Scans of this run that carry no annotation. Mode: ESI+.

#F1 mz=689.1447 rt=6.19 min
peaks = [(184.0770,2),(243.0986,1),(327.0709,1),(341.0902,2),(342.0945,2),(349.0578,73),(350.0619,13),(351.0652,2),(363.0740,100),(364.0761,23),(365.1338,44),(366.1368,7),(367.0595,2),(381.0867,3),(390.0812,2),(404.1005,2)]

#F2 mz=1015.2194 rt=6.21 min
peaks = [(349.0586,100),(350.0625,19),(351.0680,2),(363.0738,75),(364.0779,15),(365.0814,2),(367.0714,4),(368.0723,1),(381.0848,3),(390.0867,2),(404.1026,1)]

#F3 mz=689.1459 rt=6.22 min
peaks = [(163.0834,1),(184.0750,1),(243.1007,1),(327.0815,2),(328.0807,2),(329.0858,1),(341.0968,2),(342.0952,2),(343.1035,2),(349.0588,65),(350.0633,14),(351.0614,1),(363.0739,100),(364.0791,21),(365.1357,39),(366.1355,8),(367.0682,3),(381.0863,3),(404.0994,2)]

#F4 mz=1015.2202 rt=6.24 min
peaks = [(349.0586,100),(350.0634,17),(351.0661,2),(363.0745,79),(364.0754,16),(365.0767,2),(367.0721,6),(381.0806,2),(390.0821,3),(404.0989,2),(508.3751,1)]

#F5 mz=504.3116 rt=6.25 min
peaks = [(97.1120,5),(104.1142,31),(120.9745,19),(125.0047,19),(164.0131,28),(181.0293,19),(184.0247,4),(184.0768,100),(195.0077,7),(240.1008,18),(285.2572,4),(285.2811,6),(341.3017,66),(342.3091,23),(444.2406,4),(445.2031,4),(445.2710,32),(446.2697,11),(459.2420,5),(461.2603,28),(462.2544,6),(504.3078,4)]

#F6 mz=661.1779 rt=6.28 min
peaks = [(149.0271,7),(150.0321,1),(205.0896,2),(245.0811,5),(277.1405,5),(299.1281,9),(300.1226,2),(327.0837,1),(333.2411,1),(335.0053,1),(335.1201,100),(335.2021,1),(336.1251,23),(337.0992,13),(337.2170,1),(338.1095,1),(349.0173,2),(349.0593,10),(350.0585,2)]

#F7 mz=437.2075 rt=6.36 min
peaks = [(149.0267,10),(195.0147,33),(204.0227,14),(222.9932,7),(223.0457,12),(241.0043,32),(251.0773,9),(259.0154,17),(261.0448,6),(271.0856,23),(279.0543,9),(283.0859,13),(297.0651,100),(298.0698,13),(315.0734,36),(353.1252,34),(371.0077,18),(371.1375,8),(389.0184,11),(409.1898,31),(410.1938,7),(427.0685,20)]

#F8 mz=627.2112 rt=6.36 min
peaks = [(184.0775,1),(301.1400,100),(302.1432,17),(303.1458,2),(349.0598,12),(350.0623,3),(624.0400,1)]

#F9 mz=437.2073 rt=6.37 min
peaks = [(149.0268,7),(195.0155,33),(204.0228,12),(223.0449,9),(241.0045,33),(259.0121,8),(261.0457,5),(271.0861,22),(279.0515,8),(283.0851,11),(297.0651,100),(298.0692,14),(315.0748,34),(316.0762,6),(353.1260,32),(354.1294,6),(371.0082,15),(371.1372,7),(389.0186,7),(409.1871,28),(427.0669,16),(427.2028,5)]

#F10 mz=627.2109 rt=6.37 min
peaks = [(301.1406,100),(302.1448,19),(303.1446,2),(349.0587,15),(350.0638,4)]

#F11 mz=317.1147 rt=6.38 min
peaks = [(149.0292,7),(149.0537,9),(167.0626,12),(195.0174,9),(197.0057,6),(197.0216,9),(215.0221,22),(216.0321,6),(217.0553,9),(222.9916,12),(235.0601,15),(241.0050,27),(243.0174,6),(253.0783,24),(259.0181,15),(271.0829,100),(272.0867,18),(279.0488,8),(289.0963,11),(297.0692,52),(298.0788,7),(315.0767,19)]

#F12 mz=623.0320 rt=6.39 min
peaks = [(149.0270,9),(184.0786,5),(301.1407,100),(311.9518,3),(327.0777,50),(328.0836,14),(331.9518,9),(349.0573,16),(351.9603,7),(373.9638,5),(393.9700,12),(395.9694,4),(413.9787,11),(415.9724,10),(455.9839,12),(457.9916,4),(475.9955,16),(477.9870,24),(540.0057,61),(541.0139,7),(558.0109,18),(623.0341,55)]

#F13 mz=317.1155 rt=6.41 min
peaks = [(121.0080,5),(149.0234,14),(149.0547,11),(167.0662,19),(197.0203,9),(215.0261,19),(216.0352,6),(241.0067,31),(253.0700,13),(254.0822,5),(259.0134,9),(261.0432,7),(265.0765,8),(271.0864,100),(272.0919,6),(279.0584,6),(283.0828,6),(294.0687,5),(294.1056,9),(297.0662,55),(298.0707,6),(315.0818,20)]

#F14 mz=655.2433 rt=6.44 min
peaks = [(149.0320,1),(184.0711,2),(233.0385,2),(246.0896,2),(284.9713,1),(301.0049,1),(301.1397,100),(302.1429,20),(303.1509,3),(319.1428,1),(327.0764,25),(328.0819,9),(329.0751,1),(331.2398,1),(342.1666,2),(363.0986,1),(375.2780,1),(377.0891,26),(377.2770,2),(378.0970,6),(379.2488,1),(418.0642,1)]

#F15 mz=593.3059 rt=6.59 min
peaks = [(245.0788,3),(259.0954,1),(301.1400,49),(302.1453,8),(315.1560,100),(316.1594,18),(317.1631,3),(333.1685,1),(356.1852,1)]

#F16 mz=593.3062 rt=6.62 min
peaks = [(245.0785,4),(301.1405,52),(302.1438,11),(303.1455,2),(315.1558,100),(316.1576,22),(317.1139,1),(317.1634,3),(356.1800,1)]

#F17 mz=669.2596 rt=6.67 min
peaks = [(104.1056,2),(184.0811,6),(235.1571,2),(301.1387,100),(302.1437,17),(327.0757,20),(328.0511,3),(328.0853,8),(341.1789,3),(341.2866,2),(342.1844,2),(344.1998,2),(345.2383,2),(349.0661,3),(389.2888,3),(391.1091,64),(392.1104,14),(392.2781,2),(393.1082,3),(394.1826,2),(532.3818,3),(667.4161,3)]

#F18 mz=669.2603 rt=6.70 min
peaks = [(184.0742,4),(300.9684,1),(301.1409,100),(302.1443,19),(303.1458,3),(327.0769,12),(328.0802,1),(341.2065,2),(342.1584,2),(342.2144,1),(345.2173,2),(389.2344,2),(389.3054,2),(390.9669,2),(391.1066,69),(391.2683,2),(392.1132,17),(393.1148,2),(409.1166,3),(432.1225,2),(667.3295,2),(667.4006,5)]

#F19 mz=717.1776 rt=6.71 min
peaks = [(135.0059,7),(184.0785,71),(200.9146,5),(245.0782,7),(264.2756,6),(301.0693,6),(301.1367,42),(302.1399,16),(312.2700,4),(327.2225,7),(349.0614,33),(350.0771,6),(370.1176,5),(389.2827,9),(390.2957,6),(391.1056,100),(392.1115,26),(409.1175,6),(432.1056,8),(437.2439,4),(437.3342,6),(438.2871,4)]

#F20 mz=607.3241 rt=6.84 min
peaks = [(245.0782,5),(273.1063,1),(301.1408,47),(302.1437,9),(303.1447,2),(329.1721,100),(330.1750,19),(331.1426,1),(331.1699,2),(370.1933,1)]

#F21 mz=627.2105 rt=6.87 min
peaks = [(301.1401,100),(302.1447,20),(303.1418,2),(319.1546,1),(349.0587,14),(350.0627,4),(624.0316,1)]

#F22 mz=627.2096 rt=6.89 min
peaks = [(245.0827,1),(301.1403,100),(302.1440,16),(303.1506,2),(342.1666,1),(349.0595,14),(350.0650,3),(624.0408,1)]

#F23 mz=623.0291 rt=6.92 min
peaks = [(149.0253,9),(274.9308,6),(289.9440,8),(301.1399,99),(327.0754,36),(328.0789,10),(331.9539,10),(349.0528,13),(351.9679,8),(353.9553,5),(393.9713,19),(413.9761,12),(415.9764,11),(455.9947,14),(457.9767,5),(475.9897,16),(477.9883,40),(540.0077,100),(541.0139,13),(558.0161,30),(559.0181,7),(623.0319,87)]

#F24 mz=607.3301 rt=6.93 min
peaks = [(135.0048,5),(178.0990,5),(184.0715,8),(220.9006,6),(222.1389,8),(245.0605,9),(245.0841,13),(250.1548,6),(301.0881,11),(301.1377,91),(302.1465,7),(327.2341,6),(329.1159,7),(329.1707,100),(329.2307,9),(329.2560,12),(330.1331,5),(330.1776,18),(330.2371,5),(331.1884,5),(331.2611,10),(545.3499,5)]

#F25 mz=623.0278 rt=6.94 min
peaks = [(149.0302,10),(287.9496,6),(289.9472,6),(301.1421,83),(327.0768,45),(328.0754,8),(331.9522,16),(333.9416,6),(349.0597,11),(351.9595,15),(373.9666,7),(393.9705,24),(395.9751,7),(413.9767,14),(415.9696,14),(455.9918,14),(475.9934,30),(477.9904,45),(540.0059,100),(541.0040,15),(558.0195,34),(623.0347,87)]

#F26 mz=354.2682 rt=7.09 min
peaks = [(125.0014,20),(149.0263,6),(184.0755,100),(221.0313,4),(255.1471,3),(264.2083,4),(264.2666,43),(265.2704,5),(354.2663,6)]

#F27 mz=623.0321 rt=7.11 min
peaks = [(289.9485,7),(301.1410,100),(302.1420,9),(327.0795,21),(331.9560,12),(343.1878,63),(344.1892,14),(349.0612,8),(351.9580,6),(393.9735,22),(395.9622,6),(413.9791,17),(415.9739,12),(455.9875,18),(457.9871,6),(475.9954,23),(477.9863,41),(478.9945,7),(540.0058,93),(541.0156,9),(558.0163,37),(623.0292,83)]

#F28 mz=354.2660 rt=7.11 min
peaks = [(107.0783,3),(109.1090,5),(125.0031,11),(126.0007,4),(135.1245,4),(153.1248,3),(164.1287,3),(183.1101,4),(183.1748,3),(184.0126,6),(184.0743,100),(185.0770,5),(237.0137,3),(264.2689,59),(265.2321,4),(265.2723,22)]

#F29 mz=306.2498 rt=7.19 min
peaks = [(95.0924,58),(105.0745,67),(107.0912,70),(117.0728,40),(119.0906,84),(121.1069,100),(131.0896,53),(133.1054,92),(135.1220,59),(143.0879,32),(145.1054,41),(147.1207,87),(149.0991,34),(161.1008,40),(161.1351,53),(171.1187,38),(177.1680,34),(185.1353,37),(203.1452,37),(207.1390,35),(221.1556,51),(245.2285,37)]

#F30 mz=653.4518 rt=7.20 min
peaks = [(167.0430,3),(184.0755,4),(301.1407,16),(325.1820,4),(325.2119,9),(325.2807,3),(327.0804,11),(328.0531,4),(329.1801,4),(329.2155,2),(349.0615,14),(349.2107,100),(350.0778,2),(350.2080,18),(351.2010,2),(353.2602,3),(367.0744,3),(373.2090,3),(373.2699,5),(375.2240,4),(377.2603,6),(379.2909,2)]

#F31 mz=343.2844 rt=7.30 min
peaks = [(109.1097,5),(153.0757,12),(184.0236,8),(184.0466,8),(184.0766,55),(185.0712,7),(215.0860,5),(228.9127,5),(233.0331,11),(264.2691,18),(265.2772,8),(301.1409,100),(302.1105,7),(302.1426,15),(327.0789,83),(328.0501,7),(328.0848,22)]

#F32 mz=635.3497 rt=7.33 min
peaks = [(171.0072,5),(171.0251,5),(245.0411,6),(245.0765,40),(273.1155,4),(301.1414,78),(302.1112,5),(302.1421,9),(303.1517,4),(320.1557,3),(357.1307,11),(357.2041,100),(358.1973,27),(358.9883,3),(359.1571,4),(359.2527,4),(361.2751,4)]

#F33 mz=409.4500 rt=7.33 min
peaks = [(149.1189,2),(170.9820,2),(176.0718,2),(184.0770,24),(184.1108,2),(199.1515,2),(205.1997,2),(213.2395,5),(214.2555,2),(241.2588,2),(264.2127,3),(264.2724,6),(298.2804,2),(352.1796,2),(407.2500,2),(409.4482,100)]

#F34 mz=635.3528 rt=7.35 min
peaks = [(171.0040,7),(172.0173,3),(226.9547,4),(245.0790,36),(246.0798,5),(247.0957,3),(297.0611,3),(301.0834,7),(301.1392,69),(302.1427,11),(303.1473,6),(319.1486,3),(349.0470,2),(357.0370,3),(357.1098,3),(357.1368,5),(357.2001,100),(358.2074,22),(359.2038,3),(359.2295,3),(485.1783,3),(599.9172,4)]

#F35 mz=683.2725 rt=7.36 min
peaks = [(184.0715,10),(195.0556,6),(245.0518,7),(245.0806,9),(301.0956,7),(301.1347,31),(302.1429,8),(324.9865,6),(325.2013,8),(349.0580,9),(349.2188,6),(350.0702,6),(357.2001,100),(358.1956,17),(405.2535,10),(405.2991,14),(406.2801,6),(409.4419,8),(631.2436,6),(679.4222,13),(680.4335,19),(681.4299,12)]

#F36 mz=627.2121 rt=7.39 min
peaks = [(301.0537,2),(301.1410,100),(302.1444,21),(303.1567,2),(342.1685,1),(349.0589,12),(349.2110,1),(349.2688,1),(350.0597,3),(351.2279,5),(624.0340,2)]

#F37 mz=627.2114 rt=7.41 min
peaks = [(301.0359,1),(301.1405,100),(301.2080,2),(302.1442,18),(303.1398,2),(319.1517,1),(342.1488,1),(342.1681,1),(349.0604,17),(350.0618,3),(351.2247,5),(351.2930,1),(624.0068,2),(624.0356,3)]

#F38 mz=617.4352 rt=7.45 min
peaks = [(184.0705,6),(230.9377,6),(248.9859,6),(268.9540,5),(271.0943,7),(301.0857,14),(301.1409,100),(301.2156,12),(302.1425,22),(304.1542,6),(331.9603,10),(337.0775,8),(339.2846,14),(393.9283,6),(455.9763,15),(457.9812,6),(475.9888,6),(477.9839,13),(540.0071,41),(542.4923,7),(558.0201,12),(615.5514,7)]

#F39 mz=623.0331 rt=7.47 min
peaks = [(125.9965,7),(289.9460,9),(290.9298,6),(301.1412,41),(327.0820,8),(331.9524,11),(333.9447,7),(351.9577,11),(353.9541,6),(373.9637,6),(393.9662,24),(395.9711,6),(413.9761,18),(415.9717,11),(455.9864,20),(457.9756,7),(475.9965,28),(477.9893,35),(540.0065,100),(541.0112,14),(558.0132,32),(623.0331,92)]

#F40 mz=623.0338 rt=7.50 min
peaks = [(269.9378,8),(289.9461,11),(290.9342,8),(301.1400,68),(327.0792,9),(331.9542,14),(349.0598,11),(351.9638,12),(373.9688,8),(393.9691,28),(413.9749,18),(415.9737,15),(455.9868,24),(457.9778,8),(475.9941,24),(477.9883,41),(539.9159,10),(540.0050,100),(540.9891,8),(541.0124,8),(558.0191,39),(623.0302,100)]

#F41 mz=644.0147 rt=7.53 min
peaks = [(135.0049,3),(166.9559,3),(184.0724,8),(192.9714,3),(226.9548,3),(301.0544,5),(301.1409,100),(301.2166,6),(302.1441,12),(315.1682,3),(316.1800,3),(342.1644,8),(351.2407,3),(362.2175,5),(363.2794,6),(364.2883,4),(365.1348,4),(365.3033,18),(366.3094,6),(367.2128,3),(367.2787,4),(369.2166,3)]

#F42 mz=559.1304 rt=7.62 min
peaks = [(135.0080,1),(184.0720,1),(223.0627,2),(224.0523,1),(225.0523,3),(226.0553,1),(227.0445,2),(269.0076,1),(287.0086,1),(299.0531,2),(300.0456,1),(301.0290,1),(301.0633,2),(302.0679,1),(303.0233,1),(306.0246,1),(355.0743,1),(357.0650,1),(358.0556,1),(375.0745,1),(518.3081,1),(559.1313,100)]

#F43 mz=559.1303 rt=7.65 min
peaks = [(184.0728,2),(225.0457,3),(226.0499,2),(234.9592,1),(268.0603,1),(279.1712,1),(286.0046,1),(287.9959,1),(300.0646,2),(301.0641,3),(302.0489,2),(303.0036,1),(303.0316,1),(357.0589,2),(359.0833,1),(459.4278,1),(557.4177,2),(559.1298,100)]

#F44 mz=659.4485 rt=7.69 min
peaks = [(162.1224,4),(169.0600,3),(177.0450,3),(184.0721,24),(214.0735,3),(301.1396,100),(302.1386,12),(327.2202,3),(330.9688,3),(336.1691,3),(377.2361,6),(378.2525,5),(381.2943,4),(382.2701,3),(502.4926,3)]

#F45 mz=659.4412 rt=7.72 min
peaks = [(95.0887,5),(101.0404,6),(184.0765,27),(221.1029,5),(254.0611,6),(301.1402,100),(302.0849,6),(302.1472,6),(349.0619,6),(383.2923,5),(385.2435,10),(481.3683,5)]

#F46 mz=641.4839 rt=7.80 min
peaks = [(184.0794,1),(200.9548,1),(226.9526,1),(251.1200,3),(299.1281,1),(301.0449,1),(301.1397,100),(301.2127,1),(302.1449,16),(303.1511,2),(319.1396,1),(363.2521,5),(363.3321,12),(364.2544,2),(364.2914,2),(364.3349,3),(365.3555,2)]

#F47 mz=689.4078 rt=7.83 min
peaks = [(139.0041,5),(184.0766,10),(226.9565,4),(251.1257,29),(252.1316,5),(283.0012,3),(292.1521,3),(347.2552,2),(349.0560,23),(350.0607,4),(363.1411,3),(363.1913,11),(363.2514,100),(363.3303,8),(364.1755,2),(364.2103,3),(364.2548,25),(364.3390,7),(365.2630,7),(381.2588,4),(469.3223,2),(573.2306,2)]

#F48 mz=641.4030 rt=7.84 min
peaks = [(138.9992,3),(251.1246,17),(252.0941,1),(252.1262,3),(301.1415,100),(302.1441,19),(303.1450,4),(342.1583,2),(363.1454,2),(363.2483,66),(363.3344,10),(364.2527,12),(364.3349,3),(365.1394,1),(365.2538,4),(404.2554,1)]

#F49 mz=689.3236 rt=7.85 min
peaks = [(139.0041,9),(184.0782,13),(216.9213,4),(251.1266,50),(252.1339,15),(252.9900,5),(253.1183,4),(301.1397,8),(302.1414,8),(349.0115,11),(349.0545,40),(350.0567,9),(353.3140,5),(360.0261,5),(363.2551,100),(363.3367,52),(364.2522,17),(364.3326,12),(365.2591,7),(366.1417,4),(390.0778,6),(409.2878,5)]

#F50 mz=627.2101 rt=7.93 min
peaks = [(142.9404,2),(160.9872,1),(184.0792,2),(200.9591,2),(207.9967,3),(216.9221,2),(286.9581,2),(300.8734,1),(301.1407,100),(302.1431,17),(303.1165,1),(319.1596,2),(342.1704,3),(349.0554,11),(350.0591,2),(393.9728,2),(423.3889,3),(521.2972,4),(539.3057,2),(543.3301,2),(545.2825,1),(624.0276,6)]

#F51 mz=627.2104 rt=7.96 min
peaks = [(101.0673,2),(147.9509,1),(161.0194,1),(165.0189,1),(186.1033,1),(194.8461,1),(198.9476,1),(208.0121,1),(301.0376,1),(301.1389,100),(302.1468,16),(303.1474,2),(319.1675,2),(349.0632,19),(350.0659,5),(351.0732,1),(423.3724,2),(521.2686,2),(521.3146,2),(541.9991,1),(543.3155,3),(624.0187,4)]

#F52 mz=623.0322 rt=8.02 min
peaks = [(287.9442,9),(289.9478,7),(292.9299,6),(301.1398,32),(311.9544,6),(331.9520,18),(351.9550,10),(353.9556,8),(393.9692,31),(413.9749,11),(415.9770,20),(455.9857,16),(457.9831,7),(475.9922,32),(477.9907,53),(478.9902,6),(540.0040,100),(541.0069,13),(558.0207,35),(620.1098,6),(621.0953,7),(623.0334,97)]

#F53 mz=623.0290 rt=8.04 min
peaks = [(245.9318,6),(289.9459,7),(301.1427,19),(309.9560,9),(331.9507,19),(333.9508,6),(351.9520,15),(352.9436,8),(393.9750,20),(395.9605,6),(413.9762,15),(415.9723,16),(455.9899,25),(457.9786,10),(475.9935,25),(477.9859,38),(540.0045,87),(541.0086,12),(558.0157,38),(559.0330,6),(621.0978,8),(623.0302,100)]

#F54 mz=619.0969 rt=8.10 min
peaks = [(125.9980,11),(287.9478,8),(289.9398,19),(291.9415,8),(311.9402,7),(331.9489,20),(333.9346,7),(351.9421,8),(353.9555,8),(393.9723,24),(395.9637,6),(413.9763,22),(415.9780,19),(455.9852,18),(475.9849,30),(477.9918,47),(496.0065,6),(540.0115,100),(541.0024,13),(557.9357,7),(558.0078,35),(619.1043,38)]

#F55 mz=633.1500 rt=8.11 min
peaks = [(223.0652,1),(225.0361,1),(226.0419,1),(299.0610,1),(300.0542,1),(355.0648,1),(356.0724,1),(357.0751,2),(359.0278,1),(633.1499,100)]

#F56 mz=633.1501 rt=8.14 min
peaks = [(223.0696,1),(225.0497,1),(226.0487,1),(226.9570,1),(227.0502,1),(287.0002,1),(299.0659,1),(300.0522,1),(301.0507,1),(301.1412,1),(355.0698,1),(356.0756,1),(357.0251,1),(357.0744,1),(633.1484,100)]

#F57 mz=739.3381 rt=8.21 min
peaks = [(158.1898,4),(184.0771,14),(184.8936,2),(185.0791,4),(186.2266,9),(189.0195,5),(200.9577,5),(270.9793,3),(301.1413,21),(302.1497,3),(349.0562,4),(369.3820,100),(370.3351,3),(370.3851,31),(371.3718,3),(390.0831,3),(413.1653,3),(413.2641,82),(414.2702,21),(415.2749,4),(431.2716,3),(556.5320,3)]

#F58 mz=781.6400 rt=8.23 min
peaks = [(146.9852,3),(171.0064,2),(184.0750,26),(185.0794,1),(189.0191,4),(226.9575,2),(301.1427,14),(302.1431,4),(391.3651,11),(392.3612,3),(393.2945,4),(413.2644,100),(414.2698,22),(415.2695,4),(431.2811,1),(454.2913,1),(597.4797,1),(721.4811,1)]

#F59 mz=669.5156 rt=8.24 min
peaks = [(158.9675,1),(184.8898,3),(200.9581,1),(301.1397,100),(302.1463,18),(303.1453,2),(319.1501,1),(342.1739,1),(355.0636,2),(391.2763,1),(391.3658,15),(392.3629,4),(393.2913,3)]

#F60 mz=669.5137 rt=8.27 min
peaks = [(198.1348,2),(200.9591,3),(227.0345,1),(284.9991,3),(301.1399,100),(302.0930,4),(302.1412,20),(303.1406,3),(327.0862,2),(328.0925,2),(329.0786,2),(331.2179,2),(342.2677,2),(355.0593,2),(359.0179,2),(359.0441,2),(391.3658,13),(392.3725,4),(393.2290,1),(393.2999,5),(415.0189,2),(418.8190,1)]

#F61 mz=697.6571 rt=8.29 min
peaks = [(135.0064,3),(152.0820,3),(184.0759,75),(186.2266,3),(246.0769,3),(262.2496,10),(301.1372,5),(349.0580,3),(360.2308,6),(360.3200,100),(361.3276,32),(369.3791,12),(370.3713,4),(416.2754,3),(514.4512,8),(515.4800,4),(638.4558,5),(694.0903,6),(694.1306,10),(695.0404,6),(695.1224,12),(696.1061,10)]

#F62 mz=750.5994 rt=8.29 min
peaks = [(184.0804,16),(184.8883,3),(185.0829,2),(189.0057,2),(226.9519,2),(287.1236,2),(296.9072,2),(301.0797,2),(301.1400,15),(360.3336,2),(361.3304,2),(387.2309,2),(387.2870,4),(413.2643,100),(414.1860,2),(414.2687,26),(415.2675,4),(415.3155,2),(425.3293,2),(427.2805,2),(431.2806,2),(454.3085,2)]

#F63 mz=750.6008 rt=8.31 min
peaks = [(107.9753,4),(146.9825,5),(184.0762,72),(184.8694,3),(185.0396,3),(185.0681,5),(216.9327,5),(218.9208,3),(226.9542,9),(227.0453,3),(301.1374,13),(313.8438,3),(341.2986,3),(360.3309,4),(387.2774,8),(388.3034,5),(413.2620,100),(414.1810,3),(414.2697,26)]

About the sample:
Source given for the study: animalia
Acquired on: maXis
Preparation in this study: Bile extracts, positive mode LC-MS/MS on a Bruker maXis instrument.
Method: positive mode LC-MS/MS, maXis
Material: bile
Project: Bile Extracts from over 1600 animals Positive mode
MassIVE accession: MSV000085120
